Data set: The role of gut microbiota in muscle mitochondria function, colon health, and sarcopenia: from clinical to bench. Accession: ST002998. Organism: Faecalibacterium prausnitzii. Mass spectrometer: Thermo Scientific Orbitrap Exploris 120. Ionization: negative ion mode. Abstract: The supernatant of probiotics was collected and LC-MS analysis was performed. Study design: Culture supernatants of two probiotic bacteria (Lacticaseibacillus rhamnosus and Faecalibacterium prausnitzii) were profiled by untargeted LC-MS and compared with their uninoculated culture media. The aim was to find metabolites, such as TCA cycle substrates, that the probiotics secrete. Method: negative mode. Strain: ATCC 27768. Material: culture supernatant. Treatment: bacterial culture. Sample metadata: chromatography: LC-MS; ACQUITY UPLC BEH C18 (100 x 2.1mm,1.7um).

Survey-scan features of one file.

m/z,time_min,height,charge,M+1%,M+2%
193.1,0.32,4.1e5,-,-,-
225.1,0.32,3.7e5,-,-,-
271.1,0.32,3.1e5,-,-,-
292.1,0.32,3.1e5,-,-,-
221.1,0.32,2.9e5,-,-,-
365.2,0.32,2.5e5,-,-,-
298.2,0.33,2.6e6,-,-,-
199.2,0.33,2.6e6,-,-,-
281.2,0.33,2.4e6,-,-,-
166.1,0.33,2.4e6,-,-,-
124.0,0.33,2.1e6,-,-,-
527.2,0.33,1.7e6,-,-,-
227.2,0.33,1.7e6,-,-,-
178.1,0.33,1.3e6,-,-,-
284.1,0.33,1.2e6,-,-,-
123.0,0.33,1.1e6,-,-,-
299.2,0.33,1.0e6,-,-,-
243.1,0.33,9.4e5,-,-,-
181.1,0.33,8.6e5,-,-,-
156.1,0.33,7.2e5,-,-,-
208.1,0.33,7.0e5,-,-,-
269.1,0.33,6.8e5,-,-,-
185.1,0.33,6.6e5,-,-,-
332.2,0.33,6.4e5,-,-,-
396.2,0.33,6.4e5,-,-,-
227.1,0.33,5.7e5,-,-,-
336.1,0.33,5.4e5,-,-,-
253.2,0.33,4.8e5,-,-,-
774.5,0.33,4.7e5,-,-,-
269.2,0.33,4.2e5,-,-,-
236.1,0.33,3.8e5,-,-,-
252.1,0.33,3.7e5,-,-,-
354.2,0.33,3.6e5,-,-,-
389.1,0.33,3.5e5,-,-,-
431.1,0.33,3.1e5,-,-,-
272.1,0.33,1.5e5,-,-,-
210.0,0.35,3.2e5,-,-,-
163.0,0.35,2.2e5,-,-,-
319.1,0.36,1.3e6,-,-,-
340.1,0.36,1.2e6,-,-,-
